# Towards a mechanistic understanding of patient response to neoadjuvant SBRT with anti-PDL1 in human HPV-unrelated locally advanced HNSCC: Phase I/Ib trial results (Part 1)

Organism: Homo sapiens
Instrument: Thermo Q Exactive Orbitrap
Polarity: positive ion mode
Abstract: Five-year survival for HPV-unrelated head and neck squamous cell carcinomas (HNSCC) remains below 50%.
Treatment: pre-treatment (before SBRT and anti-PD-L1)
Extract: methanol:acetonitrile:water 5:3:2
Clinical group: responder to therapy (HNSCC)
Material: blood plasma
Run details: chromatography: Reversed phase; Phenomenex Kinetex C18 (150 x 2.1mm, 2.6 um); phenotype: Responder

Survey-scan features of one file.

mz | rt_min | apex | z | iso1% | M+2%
102.034 | 0.58 | 1.4e8 | 1 | 0 | 2
255.944 | 0.58 | 9.1e6 | 1 | 5 | 1
102.971 | 0.58 | 8.8e6 | - | - | -
122.547 | 0.58 | 7.7e6 | - | - | -
120.981 | 0.58 | 6.3e6 | - | - | -
239.966 | 0.58 | 6.1e6 | 1 | 9 | 11
232.928 | 0.58 | 3.8e6 | - | - | -
208.039 | 0.58 | 3.4e6 | 1 | 8 | -
296.970 | 0.58 | 3.0e6 | 1 | 11 | -
214.917 | 0.58 | 2.4e6 | - | - | -
273.954 | 0.58 | 1.8e6 | - | - | -
216.951 | 0.58 | 1.7e6 | 1 | 12 | 13
250.939 | 0.58 | 1.3e6 | - | - | -
171.992 | 0.58 | 1.3e6 | - | - | -
234.961 | 0.58 | 1.2e6 | - | - | -
118.087 | 0.58 | 1.1e6 | - | - | -
147.990 | 0.58 | 1.1e6 | - | - | -
198.940 | 0.58 | 9.2e5 | - | - | -
385.902 | 0.58 | 8.8e5 | - | - | -
91.525 | 0.58 | 8.4e5 | - | - | -
299.970 | 0.58 | 7.2e5 | - | - | -
369.924 | 0.58 | 6.8e5 | - | - | -
105.004 | 0.58 | 6.5e5 | - | - | -
168.513 | 0.58 | 6.5e5 | - | - | -
168.010 | 0.58 | 5.7e5 | - | - | -
111.537 | 0.58 | 5.6e5 | - | - | -
86.993 | 0.58 | 4.7e5 | - | - | -
170.012 | 0.58 | 4.4e5 | - | - | -
212.978 | 0.58 | 4.3e5 | - | - | -
259.937 | 0.58 | 4.2e5 | - | - | -
362.886 | 0.58 | 3.8e5 | - | - | -
177.007 | 0.58 | 3.7e5 | - | - | -
68.983 | 0.58 | 3.5e5 | - | - | -
147.113 | 0.59 | 2.9e6 | 1 | 7 | -
130.086 | 0.59 | 1.6e6 | 1 | 8 | -
282.905 | 0.59 | 1.1e6 | - | - | -
334.915 | 0.59 | 8.3e5 | - | - | -
402.902 | 0.59 | 7.2e5 | - | - | -
133.097 | 0.59 | 6.3e5 | - | - | -
323.931 | 0.59 | 6.0e5 | - | - | -
307.954 | 0.59 | 4.3e5 | - | - | -
266.927 | 0.59 | 4.1e5 | - | - | -
284.938 | 0.59 | 3.6e5 | - | - | -
288.922 | 0.59 | 1.1e7 | 1 | 4 | 2
220.934 | 0.59 | 7.6e6 | 1 | 2 | -
424.896 | 0.59 | 3.9e6 | 1 | 7 | -
356.909 | 0.59 | 3.5e6 | 1 | 6 | -
272.944 | 0.59 | 2.6e6 | 1 | 13 | 14
193.974 | 0.59 | 2.5e6 | - | - | -
204.957 | 0.59 | 2.0e6 | 1 | 10 | 9
152.947 | 0.59 | 1.8e6 | - | - | -
156.077 | 0.59 | 1.4e6 | - | - | -
408.919 | 0.59 | 1.4e6 | 1 | 18 | 10
350.892 | 0.59 | 1.3e6 | - | - | -
418.879 | 0.59 | 1.3e6 | - | - | -
170.958 | 0.59 | 1.1e6 | - | - | -
340.932 | 0.59 | 1.1e6 | - | - | -
486.867 | 0.59 | 9.1e5 | - | - | -
554.854 | 0.59 | 7.9e5 | - | - | -
173.078 | 0.59 | 7.9e5 | - | - | -
470.890 | 0.59 | 6.0e5 | - | - | -
622.841 | 0.59 | 6.0e5 | - | - | -
690.829 | 0.59 | 4.9e5 | - | - | -
241.104 | 0.59 | 4.5e5 | - | - | -
758.816 | 0.59 | 4.2e5 | - | - | -
332.948 | 0.59 | 4.2e5 | - | - | -
538.877 | 0.59 | 4.0e5 | - | - | -
674.851 | 0.59 | 3.5e5 | - | - | -
264.961 | 0.59 | 3.5e5 | - | - | -
492.884 | 0.60 | 2.4e6 | - | - | -
560.871 | 0.60 | 1.9e6 | - | - | -
628.858 | 0.60 | 1.6e6 | - | - | -
696.846 | 0.60 | 1.6e6 | - | - | -
270.977 | 0.60 | 1.5e6 | - | - | -
764.833 | 0.60 | 1.1e6 | 1 | 19 | -
832.820 | 0.60 | 8.1e5 | 1 | 26 | -
476.906 | 0.60 | 7.4e5 | - | - | -
900.808 | 0.60 | 6.5e5 | 1 | 21 | -
216.923 | 0.60 | 6.1e5 | - | - | -
544.894 | 0.60 | 5.9e5 | - | - | -
612.881 | 0.60 | 5.0e5 | - | - | -
835.828 | 0.60 | 4.4e5 | - | - | -
217.104 | 0.60 | 4.1e5 | - | - | -
485.112 | 0.60 | 3.9e5 | 1 | 39 | -
631.867 | 0.60 | 3.7e5 | - | - | -
680.868 | 0.60 | 3.6e5 | - | - | -
767.841 | 0.60 | 6.4e5 | - | - | -
733.847 | 0.60 | 5.5e5 | - | - | -
699.854 | 0.60 | 5.3e5 | - | - | -
665.860 | 0.60 | 4.9e5 | - | - | -
801.835 | 0.60 | 4.7e5 | - | - | -
559.131 | 0.60 | 4.6e5 | 1 | 57 | -
869.822 | 0.60 | 4.5e5 | - | - | -
474.940 | 0.61 | 3.5e5 | - | - | -
175.119 | 0.61 | 6.0e6 | 1 | 6 | -
219.083 | 0.61 | 1.3e6 | - | - | -
191.077 | 0.61 | 8.1e5 | - | - | -
880.818 | 0.61 | 5.9e5 | - | - | -
177.061 | 0.61 | 5.3e5 | - | - | -
669.371 | 0.61 | 5.2e5 | 2 | 47 | -
200.041 | 0.61 | 5.2e5 | - | - | -
178.059 | 0.61 | 5.0e5 | - | - | -
169.095 | 0.61 | 4.9e5 | - | - | -
327.051 | 0.61 | 4.7e5 | - | - | -
411.093 | 0.61 | 4.1e5 | - | - | -
226.951 | 0.62 | 1.3e8 | 1 | 3 | 1
90.977 | 0.62 | 5.8e7 | 1 | 1 | 1
158.964 | 0.62 | 3.7e7 | 1 | 2 | 1
430.913 | 0.62 | 2.6e7 | 1 | 8 | 3
362.926 | 0.62 | 2.4e7 | 1 | 6 | 2
498.901 | 0.62 | 1.6e7 | 1 | 8 | 3
566.888 | 0.62 | 1.4e7 | 1 | 9 | 3
634.875 | 0.62 | 1.1e7 | 1 | 9 | 3
702.862 | 0.62 | 1.1e7 | 1 | 11 | 4
770.850 | 0.62 | 8.9e6 | 1 | 13 | 3
294.939 | 0.62 | 8.7e6 | 1 | 5 | 2
242.925 | 0.62 | 7.3e6 | 1 | 3 | 8
838.837 | 0.62 | 7.1e6 | 1 | 13 | 4
906.825 | 0.62 | 4.8e6 | 1 | 16 | 5
974.812 | 0.62 | 3.1e6 | - | - | -
736.856 | 0.62 | 2.9e6 | 1 | 11 | -
668.869 | 0.62 | 2.8e6 | 1 | 9 | -
804.843 | 0.62 | 2.3e6 | 1 | 18 | -
872.831 | 0.62 | 2.0e6 | 1 | 18 | -
446.887 | 0.62 | 1.9e6 | 1 | 8 | 9
378.900 | 0.62 | 1.8e6 | - | - | -
940.819 | 0.62 | 1.4e6 | 1 | 16 | -
197.101 | 0.62 | 1.3e6 | - | - | -
132.003 | 0.62 | 1.2e6 | - | - | -
174.938 | 0.62 | 1.1e6 | - | - | -
106.951 | 0.62 | 1.1e6 | - | - | -
514.875 | 0.62 | 1.1e6 | 1 | 7 | -
582.862 | 0.62 | 9.4e5 | - | - | -
600.882 | 0.62 | 9.0e5 | 1 | 11 | -
310.912 | 0.62 | 8.0e5 | - | - | -
771.352 | 0.62 | 7.9e5 | 2 | 147 | -
778.837 | 0.62 | 7.8e5 | - | - | -
650.849 | 0.62 | 7.6e5 | - | - | -
805.345 | 0.62 | 7.5e5 | 2 | 57 | -
718.836 | 0.62 | 7.3e5 | - | - | -
839.339 | 0.62 | 7.2e5 | 2 | 124 | -
744.843 | 0.62 | 7.1e5 | 1 | 18 | -
737.358 | 0.62 | 7.0e5 | 2 | 46 | -
812.830 | 0.62 | 6.9e5 | - | - | -
703.364 | 0.62 | 6.6e5 | - | - | -
710.849 | 0.62 | 6.6e5 | 1 | 23 | -
846.824 | 0.62 | 6.2e5 | 1 | 25 | -
873.332 | 0.62 | 6.1e5 | 2 | 58 | -
786.824 | 0.62 | 5.6e5 | - | - | -
676.856 | 0.62 | 5.2e5 | - | - | -
907.326 | 0.62 | 4.8e5 | 2 | 157 | -
941.320 | 0.62 | 4.7e5 | - | - | -
914.811 | 0.62 | 4.5e5 | - | - | -
642.862 | 0.62 | 4.2e5 | - | - | -
854.811 | 0.62 | 3.9e5 | - | - | -
189.160 | 0.62 | 3.9e5 | - | - | -
922.799 | 0.62 | 3.8e5 | - | - | -
948.806 | 0.62 | 3.7e5 | - | - | -
170.092 | 0.62 | 3.8e5 | - | - | -
255.978 | 0.63 | 1.1e6 | - | - | -
105.043 | 0.63 | 4.9e5 | - | - | -
104.107 | 0.63 | 2.5e7 | 1 | 5 | -
327.015 | 0.63 | 3.0e6 | 1 | 8 | -
134.019 | 0.63 | 2.0e6 | - | - | -
219.026 | 0.63 | 1.6e6 | 1 | 8 | 8
395.002 | 0.63 | 1.4e6 | - | - | -
269.993 | 0.63 | 1.3e6 | - | - | -
530.977 | 0.63 | 1.2e6 | - | - | -
462.989 | 0.63 | 1.2e6 | 1 | 11 | -
120.003 | 0.63 | 1.0e6 | - | - | -
598.964 | 0.63 | 8.4e5 | - | - | -
428.996 | 0.63 | 8.0e5 | - | - | -
666.951 | 0.63 | 6.5e5 | - | - | -
496.984 | 0.63 | 5.5e5 | - | - | -
734.939 | 0.63 | 5.2e5 | - | - | -
285.988 | 0.63 | 4.5e5 | - | - | -
564.971 | 0.63 | 3.8e5 | - | - | -
368.975 | 0.63 | 3.6e5 | - | - | -
200.068 | 0.63 | 3.5e5 | - | - | -
162.112 | 0.64 | 6.8e7 | 1 | 8 | 1
225.034 | 0.64 | 1.2e7 | 1 | 6 | 1
130.050 | 0.64 | 1.1e7 | 1 | 6 | -
147.076 | 0.64 | 1.1e7 | 1 | 6 | -
191.040 | 0.64 | 9.1e6 | 1 | 5 | -
184.094 | 0.64 | 8.7e6 | 1 | 7 | -
169.058 | 0.64 | 7.4e6 | 1 | 6 | -
90.056 | 0.64 | 7.2e6 | 1 | 4 | -
136.048 | 0.64 | 5.8e6 | 1 | 4 | -
383.115 | 0.64 | 4.8e6 | 1 | 15 | 3
271.040 | 0.64 | 2.4e6 | - | - | -
120.066 | 0.64 | 2.1e6 | - | - | -
165.013 | 0.64 | 2.1e6 | - | - | -
164.029 | 0.64 | 1.6e6 | - | - | -
259.027 | 0.64 | 1.4e6 | 1 | 8 | -
233.001 | 0.64 | 1.3e6 | - | - | -
151.048 | 0.64 | 1.1e6 | - | - | -
150.014 | 0.64 | 9.4e5 | - | - | -
339.027 | 0.64 | 9.2e5 | - | - | -
220.067 | 0.64 | 8.7e5 | - | - | -
152.032 | 0.64 | 8.6e5 | - | - | -
